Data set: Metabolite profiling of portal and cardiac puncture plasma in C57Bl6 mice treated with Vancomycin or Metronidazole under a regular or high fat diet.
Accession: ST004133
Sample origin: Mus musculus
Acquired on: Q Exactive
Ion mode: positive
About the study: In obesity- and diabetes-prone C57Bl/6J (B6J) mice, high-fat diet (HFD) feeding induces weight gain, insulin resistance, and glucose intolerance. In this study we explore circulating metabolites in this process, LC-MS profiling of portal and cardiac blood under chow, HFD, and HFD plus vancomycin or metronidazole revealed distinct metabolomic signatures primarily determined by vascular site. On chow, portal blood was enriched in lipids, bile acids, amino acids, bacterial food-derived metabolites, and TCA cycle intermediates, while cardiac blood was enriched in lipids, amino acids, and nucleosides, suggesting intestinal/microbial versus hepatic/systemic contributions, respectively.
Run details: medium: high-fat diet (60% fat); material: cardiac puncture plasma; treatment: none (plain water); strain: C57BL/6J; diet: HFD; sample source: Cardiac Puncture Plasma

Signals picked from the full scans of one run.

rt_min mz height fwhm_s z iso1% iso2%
4.64 342.136 5.6e5 1 - - -
4.64 262.072 3.2e5 10 - - -
4.64 118.049 2.3e5 5 - - -
4.64 246.058 2.0e5 9 - - -
4.65 304.297 1.7e6 7 1 23 3
4.65 285.088 5.3e5 8 - - -
4.66 261.088 3.9e5 10 1 12 -
4.66 203.051 2.1e5 9 - - -
4.66 76.039 1.8e5 5 - - -
4.66 180.085 8.8e5 9 1 8 -
4.66 228.267 2.2e5 7 1 22 -
4.66 83.060 7.0e5 2 - - -
4.66 102.127 6.2e5 13 1 8 -
4.66 262.178 5.6e5 13 1 20 -
4.66 127.038 5.0e5 11 - - -
4.66 186.220 3.7e5 6 1 15 -
4.66 210.096 2.5e5 9 - - -
4.66 385.270 1.6e5 3 - - -
4.67 168.031 2.0e6 1 - - -
4.67 261.129 3.5e5 4 1 13 -
4.67 368.422 1.7e5 7 1 34 -
4.68 198.042 7.3e5 2 1 12 -
4.68 337.271 3.6e5 2 1 25 -
4.68 339.286 2.9e5 2 1 27 -
4.68 184.026 2.6e5 2 - - -
4.68 516.296 2.1e5 2 1 28 -
4.68 198.096 1.6e6 11 1 8 -
4.68 302.068 8.0e5 12 - - -
4.68 480.274 7.9e5 2 1 30 -
4.68 226.036 7.4e5 2 1 8 -
4.68 154.016 7.4e5 2 - - -
4.68 85.028 7.0e5 10 1 5 -
4.68 533.322 6.2e5 2 1 25 -
4.68 464.279 3.7e5 2 1 28 -
4.68 97.028 3.5e5 6 - - -
4.68 240.069 3.3e5 2 - - -
4.68 324.058 1.9e5 2 - - -
4.68 190.013 1.8e5 1 - - -
4.69 145.049 5.7e5 11 - - -
4.69 214.036 4.3e5 2 - - -
4.69 282.277 3.9e5 2 1 17 -
4.69 498.285 3.4e5 2 - - -
4.69 386.143 1.8e5 3 - - -
4.69 163.059 3.6e5 14 - - -
4.69 240.150 2.7e5 4 - - -
4.69 180.031 2.7e5 2 - - -
4.69 377.142 2.5e5 3 - - -
4.70 150.054 3.7e5 4 - - -
4.71 259.073 5.7e5 2 - - -
4.71 157.027 1.0e6 1 - - -
4.71 240.179 6.6e5 1 - - -
4.71 330.099 3.0e5 2 - - -
4.72 256.173 1.1e6 9 - - -
4.72 342.136 7.9e5 2 - - -
4.72 139.053 7.1e5 3 - - -
4.73 697.203 1.0e6 2 - - -
4.74 344.225 3.3e5 3 - - -
4.74 408.455 3.9e5 4 - - -
4.76 640.480 9.5e5 2 - - -
4.76 160.176 3.0e5 2 - - -
4.76 150.054 3.5e5 2 - - -
4.77 160.058 3.2e5 3 - - -
4.77 284.204 7.7e5 5 - - -
4.78 233.061 5.4e5 7 - - -
4.78 168.064 1.1e6 4 - - -
4.78 218.047 9.9e5 2 - - -
4.79 161.026 1.2e6 1 - - -
4.79 160.174 4.1e5 2 - - -
4.80 408.444 3.5e5 2 - - -
4.80 101.002 2.1e6 6 - - -
4.80 160.115 9.9e5 3 - - -
4.81 640.468 8.7e5 3 - - -
4.82 616.171 1.0e6 1 - - -
4.82 83.015 8.1e5 3 - - -
4.82 160.115 8.5e5 3 - - -
4.82 160.175 2.5e5 7 - - -
4.83 151.095 1.0e6 1 - - -
4.85 160.116 7.9e5 2 - - -
4.85 533.464 3.6e5 3 - - -
4.85 160.057 3.1e5 1 - - -
4.87 408.443 3.3e5 3 - - -
4.87 78.990 2.5e5 5 - - -
4.89 139.053 5.4e5 4 - - -
4.90 168.065 5.1e5 1 - - -
4.91 366.099 7.9e5 2 - - -
4.91 79.040 7.9e5 6 - - -
4.91 83.015 3.8e5 2 - - -
4.92 163.059 1.4e6 7 - - -
4.92 271.090 1.2e6 7 - - -
4.92 160.056 1.7e5 2 - - -
4.92 79.028 1.3e6 5 - - -
4.92 138.048 4.2e5 2 - - -
4.92 640.466 3.9e5 4 - - -
4.93 79.013 1.4e6 2 - - -
4.93 199.099 1.9e6 7 1 18 -
4.93 79.040 4.4e5 3 - - -
4.94 181.089 6.5e5 6 - - -
4.94 386.143 5.6e5 3 - - -
4.94 516.296 1.8e5 3 - - -
4.95 533.322 9.3e5 3 - - -
4.95 290.074 3.0e5 3 - - -
4.95 480.274 2.8e5 3 - - -
4.95 160.112 2.5e5 5 - - -
4.95 283.173 2.8e5 2 - - -
4.96 391.098 1.1e6 6 - - -
4.97 617.174 2.1e5 3 - - -
4.97 162.075 8.7e5 6 - - -
4.97 383.113 5.6e5 2 - - -
4.97 144.065 3.4e5 4 - - -
4.98 244.077 1.4e6 3 - - -
4.98 269.086 8.7e5 3 - - -
4.98 365.102 4.5e5 2 - - -
4.98 410.048 3.7e5 2 - - -
4.98 177.065 2.7e5 3 - - -
4.98 139.049 1.8e5 3 - - -
4.98 344.080 7.0e5 3 - - -
4.98 342.136 3.0e5 2 - - -
4.98 360.147 3.0e5 2 - - -
4.99 97.028 1.2e6 8 - - -
4.99 85.028 2.0e6 9 - - -
4.99 127.038 1.4e6 9 - - -
4.99 219.025 4.4e5 3 - - -
4.99 109.028 4.0e5 2 - - -
4.99 275.991 2.8e5 3 - - -
4.99 154.049 2.3e6 4 1 10 -
4.99 136.038 1.1e6 3 - - -
4.99 651.529 4.4e5 3 1 24 -
4.99 169.027 3.1e5 2 - - -
4.99 325.110 1.8e5 2 - - -
5.00 204.085 3.1e5 2 - - -
5.01 81.025 1.2e6 1 - - -
5.02 625.513 8.2e5 4 1 46 -
5.02 378.082 2.9e5 7 - - -
5.02 136.038 9.0e5 2 - - -
5.02 623.498 2.4e5 3 1 63 -
5.03 227.149 6.5e5 4 1 8 -
5.03 613.513 2.0e5 2 - - -
5.03 275.991 2.3e5 3 - - -
5.03 117.054 1.8e5 2 - - -
5.04 599.499 2.5e6 3 1 48 -
5.04 244.153 2.0e5 4 - - -
5.05 580.412 2.3e5 4 - - -
5.05 630.543 2.6e5 6 - - -
5.05 205.051 1.7e5 2 - - -
5.07 147.075 4.9e5 1 - - -
5.07 181.052 2.8e5 4 - - -
5.07 130.049 2.3e5 4 - - -
5.08 603.530 2.1e6 3 1 42 15
5.08 601.515 8.9e5 3 1 39 -
5.08 81.025 6.8e5 2 - - -
5.08 136.061 4.8e5 5 - - -
5.08 522.371 2.3e5 3 2 72 -
5.08 551.391 2.1e5 2 - - -
5.08 466.172 3.4e5 3 - - -
5.09 152.056 3.1e5 4 - - -
5.09 483.373 2.4e5 4 - - -
5.09 196.125 1.8e5 29 - - -
5.10 269.105 1.6e6 5 1 9 -
5.10 631.444 2.5e5 8 2 75 -
5.10 269.099 2.2e5 6 - - -
5.10 474.324 1.8e5 8 1 19 -
5.10 140.999 4.1e5 8 - - -
5.11 577.514 2.5e5 4 1 57 -
5.11 575.499 1.5e6 4 1 41 -
5.11 172.096 4.9e5 8 - - -
5.12 168.122 1.9e5 62 - - -
5.12 226.127 1.9e5 5 - - -
5.12 151.096 8.1e5 73 - - -
5.12 81.025 5.2e5 2 - - -
5.12 190.106 2.6e5 6 - - -
5.12 240.150 2.2e5 15 - - -
5.12 202.052 2.5e5 5 - - -
5.13 391.098 6.0e5 4 1 17 -
5.13 256.173 5.9e5 20 - - -
5.13 416.282 2.7e5 5 - - -
5.13 602.926 2.3e5 7 - - -
5.13 390.102 1.9e5 5 - - -
5.14 307.024 3.2e5 5 - - -
5.15 130.158 9.1e5 8 - - -
5.15 602.425 3.1e5 5 - - -
5.15 256.067 2.0e5 4 - - -
5.16 328.230 3.9e5 7 - - -
5.16 114.065 1.8e5 20 - - -
5.16 283.173 1.3e6 7 - - -
5.16 573.404 2.8e5 8 2 73 -
5.16 85.039 2.4e5 26 - - -
5.16 264.132 1.7e5 20 - - -
5.17 263.072 7.0e5 13 - - -
5.17 74.096 1.7e6 4 - - -
5.17 284.204 3.2e5 23 1 18 -
5.17 166.071 3.1e5 5 - - -
5.18 239.147 1.4e6 28 - - -
5.18 298.112 8.5e5 8 1 15 -
5.18 320.094 3.2e5 6 - - -
5.19 284.176 1.8e5 7 - - -
5.19 682.477 1.8e5 7 - - -
5.20 280.148 6.4e5 8 1 12 -
5.20 358.241 2.1e5 5 1 27 -
5.20 305.155 2.5e5 6 - - -
5.20 544.384 2.2e5 8 - - -
